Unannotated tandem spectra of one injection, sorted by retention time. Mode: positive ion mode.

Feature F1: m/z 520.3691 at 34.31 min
large (>10%): 502.387; 366.402; 503.327
small (<10%): 504.205; 477.417; 348.338; 461.942

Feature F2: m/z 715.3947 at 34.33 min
large (>10%): 715.394; 659.332; 603.270
small (<10%): 547.209

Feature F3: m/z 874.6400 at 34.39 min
large (>10%): 689.731; 787.404; 856.513
small (<10%): 815.608; 788.536; 585.063; 789.410; 754.658; 590.318; 821.315

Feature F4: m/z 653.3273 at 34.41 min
large (>10%): 447.163; 353.183; 391.102; 653.327; 117.009; 245.090; 383.193; 323.172; 417.153; 189.029

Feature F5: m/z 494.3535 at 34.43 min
large (>10%): 322.342; 340.353; 476.342; 494.352; 420.318
small (<10%): 155.008

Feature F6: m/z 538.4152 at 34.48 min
large (>10%): 104.106; 538.415; 184.071
small (<10%): 270.099; 269.095; 124.998; 167.977; 149.043; 520.176; 477.264

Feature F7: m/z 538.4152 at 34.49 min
large (>10%): 521.237; 520.216; 505.093; 477.395; 270.100; 283.038
small (<10%): 522.169; 460.452; 281.025; 269.087

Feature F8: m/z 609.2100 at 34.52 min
large (>10%): 591.298; 592.275; 548.323; 549.342; 463.384; 279.180; 573.579; 502.979
small (<10%): 291.171; 524.208

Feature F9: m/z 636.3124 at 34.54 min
large (>10%): 618.611; 619.397; 578.495; 551.111; 576.106; 592.010; 573.241; 617.787; 627.771; 607.537

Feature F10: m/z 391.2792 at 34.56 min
large (>10%): 279.092; 148.966; 113.052; 261.038; 166.982
small (<10%): 71.070; 259.951

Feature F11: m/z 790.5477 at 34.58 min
large (>10%): 605.681; 772.673
small (<10%): 731.690; 773.683; 184.059; 591.412; 781.893; 505.265; 292.241; 730.526

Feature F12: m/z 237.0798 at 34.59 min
large (>10%): 116.967; 195.033; 134.977
small (<10%): 152.987; 237.081

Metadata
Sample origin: Homo sapiens
Acquired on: LTQ Orbitrap Velos
Run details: strain: Calu-3; material: cultured lung cells, lipid extract; extract: MPLEx chloroform/methanol, organic phase (lipids); time: 36 h; treatment: pandemic H1N1 influenza virus (Cal04); method: lipidomics LC-MS/MS, positive mode, C18 column, LTQ Orbitrap Velos
Project: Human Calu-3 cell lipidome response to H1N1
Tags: omics, lipidomics, H7N9
